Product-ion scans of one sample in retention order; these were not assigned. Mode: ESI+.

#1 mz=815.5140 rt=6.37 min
(815.509, 10000)
(729.373, 573)
(523.287, 551)
(117.096, 508)
(475.306, 502)
(327.203, 469)
(444.752, 404)
(642.353, 393)
(161.117, 377)
(261.072, 371)
(329.165, 371)
(318.139, 360)
(195.101, 333)
(208.151, 322)

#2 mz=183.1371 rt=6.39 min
(183.135, 10000)
(95.088, 700)
(127.078, 648)
(99.045, 372)
(100.894, 225)

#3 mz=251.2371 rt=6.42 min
(225.208, 10000)
(99.075, 8351)
(249.141, 7909)
(154.134, 7253)
(113.100, 6812)
(229.070, 6150)
(125.059, 6045)
(217.201, 5604)
(135.101, 4834)
(212.001, 4503)
(153.121, 4396)
(206.196, 4175)
(137.132, 3955)
(232.180, 3627)

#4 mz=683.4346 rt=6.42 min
(683.429, 10000)
(366.136, 4084)
(365.134, 2522)
(337.091, 2328)
(338.105, 2076)
(367.150, 1373)
(339.106, 1031)
(221.144, 844)
(133.086, 829)
(366.081, 676)
(177.087, 648)
(383.181, 627)
(179.115, 613)
(499.244, 536)

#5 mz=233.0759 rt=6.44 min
(233.079, 10000)
(124.903, 1228)

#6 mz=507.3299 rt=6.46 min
(507.327, 10000)
(133.085, 1133)
(143.110, 368)
(271.269, 334)
(421.220, 327)
(177.106, 309)
(505.354, 303)
(265.166, 285)
(175.078, 275)
(505.306, 273)
(117.089, 242)
(145.094, 234)
(133.064, 229)
(107.060, 224)

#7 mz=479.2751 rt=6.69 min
(219.004, 10000)
(479.274, 9224)
(349.139, 3730)
(405.201, 3403)
(136.999, 2018)
(423.211, 1830)
(293.081, 1776)
(191.009, 1688)
(200.993, 1581)
(237.016, 1581)
(275.067, 1526)
(465.380, 989)
(193.062, 822)
(173.001, 787)

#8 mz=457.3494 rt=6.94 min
(457.348, 10000)
(455.342, 732)
(109.100, 710)
(187.148, 603)
(217.199, 468)
(253.085, 383)
(177.099, 378)
(181.086, 360)
(215.170, 360)
(455.284, 355)
(227.053, 349)
(250.175, 349)
(267.217, 344)
(313.272, 344)

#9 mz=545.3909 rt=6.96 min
(545.398, 10000)
(329.205, 1097)
(543.328, 1034)
(337.095, 986)
(335.218, 404)
(297.184, 391)
(233.077, 375)
(165.086, 369)
(543.504, 369)
(397.260, 334)
(313.206, 324)
(413.234, 302)
(303.202, 296)
(338.107, 296)

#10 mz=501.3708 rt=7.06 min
(501.372, 10000)
(470.255, 466)
(499.376, 454)
(203.175, 449)
(115.072, 410)
(483.389, 410)
(109.096, 399)
(180.111, 359)
(125.097, 348)
(377.208, 348)
(365.230, 337)
(173.130, 331)
(339.136, 320)
(191.194, 309)

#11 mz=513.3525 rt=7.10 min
(513.348, 10000)
(511.298, 2312)
(511.323, 2128)
(397.263, 2070)
(455.306, 1475)
(281.117, 1234)
(333.253, 1191)
(209.122, 1121)
(304.196, 936)
(235.071, 880)
(262.135, 880)
(201.139, 837)
(223.096, 837)
(266.077, 837)

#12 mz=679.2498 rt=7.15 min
(365.134, 10000)
(337.105, 4434)
(366.136, 2852)
(677.475, 1658)
(677.418, 596)
(338.093, 471)

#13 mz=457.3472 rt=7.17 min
(457.348, 10000)
(439.361, 1218)
(121.105, 1075)
(245.229, 1068)
(119.085, 729)
(455.320, 717)
(325.287, 710)
(107.090, 690)
(437.335, 606)
(149.057, 586)
(441.343, 560)
(393.323, 528)
(109.092, 482)
(455.292, 475)

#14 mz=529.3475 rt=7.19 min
(529.348, 10000)
(397.272, 4763)
(313.210, 2715)
(527.348, 1963)
(355.218, 1954)
(527.311, 1954)
(287.200, 1248)
(439.276, 1152)
(217.120, 1082)
(311.186, 1064)
(329.206, 916)
(331.218, 908)
(359.208, 873)
(398.260, 847)

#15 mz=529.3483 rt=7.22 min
(529.343, 10000)
(527.341, 4229)
(313.209, 2798)
(397.271, 1816)
(411.291, 1654)
(123.045, 1505)
(165.091, 1505)
(527.307, 1467)
(311.197, 1356)
(397.238, 1157)
(314.216, 1144)
(304.193, 1132)
(243.121, 1094)
(201.124, 1070)

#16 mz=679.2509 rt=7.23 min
(365.134, 10000)
(677.474, 7051)
(337.102, 5601)
(366.134, 2256)
(338.105, 862)
(365.070, 616)
(677.333, 448)

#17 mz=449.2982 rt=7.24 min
(449.293, 10000)
(317.246, 1337)
(429.343, 1261)
(213.046, 1111)
(95.086, 1006)
(239.151, 991)
(325.275, 946)
(337.219, 946)
(243.154, 886)
(155.108, 871)
(447.270, 856)
(181.125, 841)
(431.356, 841)
(193.094, 826)

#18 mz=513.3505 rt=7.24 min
(513.352, 10000)
(511.343, 8628)
(397.270, 6191)
(455.323, 2168)
(273.027, 1825)
(511.263, 1592)
(372.276, 1576)
(495.273, 1420)
(412.285, 1357)
(497.354, 1248)
(511.436, 1217)
(329.069, 1186)
(283.187, 1170)
(129.095, 1108)

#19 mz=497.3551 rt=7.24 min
(497.350, 10000)
(495.336, 5352)
(495.262, 3184)
(494.367, 1338)
(439.152, 991)
(254.251, 905)
(117.090, 867)
(413.289, 867)
(465.307, 843)
(178.075, 818)
(495.190, 793)
(215.130, 781)
(495.163, 781)
(177.097, 768)

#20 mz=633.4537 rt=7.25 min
(633.452, 10000)
(631.408, 764)
(337.103, 262)
(307.267, 177)
(206.155, 153)
(631.498, 147)
(630.472, 140)
(184.079, 139)
(380.290, 137)
(123.079, 133)
(631.286, 133)
(332.240, 132)
(365.104, 126)
(630.399, 126)

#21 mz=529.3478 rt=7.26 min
(529.349, 10000)
(397.274, 4397)
(527.337, 3237)
(527.397, 2321)
(313.217, 2260)
(311.186, 2168)
(398.265, 1481)
(509.403, 1481)
(287.195, 1405)
(439.263, 1328)
(291.221, 1283)
(165.088, 1252)
(456.283, 1252)
(171.120, 1053)

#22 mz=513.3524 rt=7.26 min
(513.351, 10000)
(511.338, 5581)
(397.273, 1694)
(397.243, 1053)
(398.294, 977)
(397.213, 955)
(303.190, 934)
(372.270, 901)
(511.244, 901)
(415.269, 891)
(365.164, 880)
(164.107, 760)
(473.315, 728)
(191.101, 695)

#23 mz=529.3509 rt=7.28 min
(529.352, 10000)
(527.342, 3032)
(397.272, 2800)
(313.212, 1643)
(439.290, 1377)
(388.245, 1273)
(398.277, 1273)
(345.222, 1007)
(411.283, 972)
(355.224, 903)
(287.178, 880)
(179.027, 868)
(414.268, 845)
(191.176, 833)

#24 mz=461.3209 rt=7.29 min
(461.317, 10000)
(441.362, 1361)
(339.237, 1339)
(423.354, 1216)
(284.202, 1071)
(459.340, 1027)
(191.070, 927)
(459.386, 870)
(97.052, 848)
(165.149, 848)
(276.290, 837)
(422.342, 792)
(245.205, 781)
(260.091, 781)

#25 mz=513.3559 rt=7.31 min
(513.356, 10000)
(397.267, 5405)
(511.334, 3933)
(398.268, 2048)
(455.307, 1993)
(439.275, 1246)
(153.122, 818)
(453.298, 787)
(365.147, 717)
(511.252, 717)
(437.314, 685)
(231.132, 638)
(233.072, 638)
(179.025, 615)

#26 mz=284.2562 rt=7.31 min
(243.231, 10000)
(225.218, 3469)
(244.237, 1354)
(261.243, 1106)
(95.087, 769)
(284.260, 721)
(201.178, 585)
(264.246, 585)
(83.072, 561)
(103.066, 561)
(262.131, 553)
(113.121, 537)
(89.047, 529)
(97.067, 521)

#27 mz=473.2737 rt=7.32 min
(471.327, 10000)
(185.014, 3223)
(287.070, 3042)
(95.089, 2686)
(373.216, 2551)
(317.170, 2527)
(300.267, 2483)
(299.224, 2349)
(437.321, 2281)
(304.227, 2080)
(159.040, 1879)
(451.438, 1879)
(439.333, 1857)
(109.105, 1677)

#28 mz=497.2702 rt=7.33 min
(497.270, 10000)
(495.253, 2585)
(441.202, 1377)
(495.338, 1077)
(479.383, 896)
(465.339, 692)
(365.197, 601)
(479.334, 595)
(141.104, 553)
(106.035, 505)
(466.333, 505)
(481.299, 493)
(249.224, 463)
(207.062, 451)

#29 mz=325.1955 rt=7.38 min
(325.191, 10000)
(273.270, 1604)
(309.281, 1528)
(125.093, 1504)
(85.101, 1454)
(213.194, 1403)
(289.302, 1378)
(149.132, 1354)
(223.141, 1328)
(184.206, 1253)
(307.226, 1253)
(111.078, 1178)
(171.140, 1153)
(289.174, 953)

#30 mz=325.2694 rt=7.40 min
(325.270, 10000)
(111.083, 750)
(209.190, 728)
(323.197, 728)
(184.108, 624)
(165.125, 593)
(305.284, 593)
(129.101, 562)
(197.189, 551)
(306.263, 531)
(307.229, 500)
(111.114, 489)
(241.218, 489)
(247.236, 489)

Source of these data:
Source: Homo sapiens
Instrument: maXis
Extract: 80% methanol
Treatment: decomposition of donor body outdoors
Clinical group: deceased
Material: skin swab
Method: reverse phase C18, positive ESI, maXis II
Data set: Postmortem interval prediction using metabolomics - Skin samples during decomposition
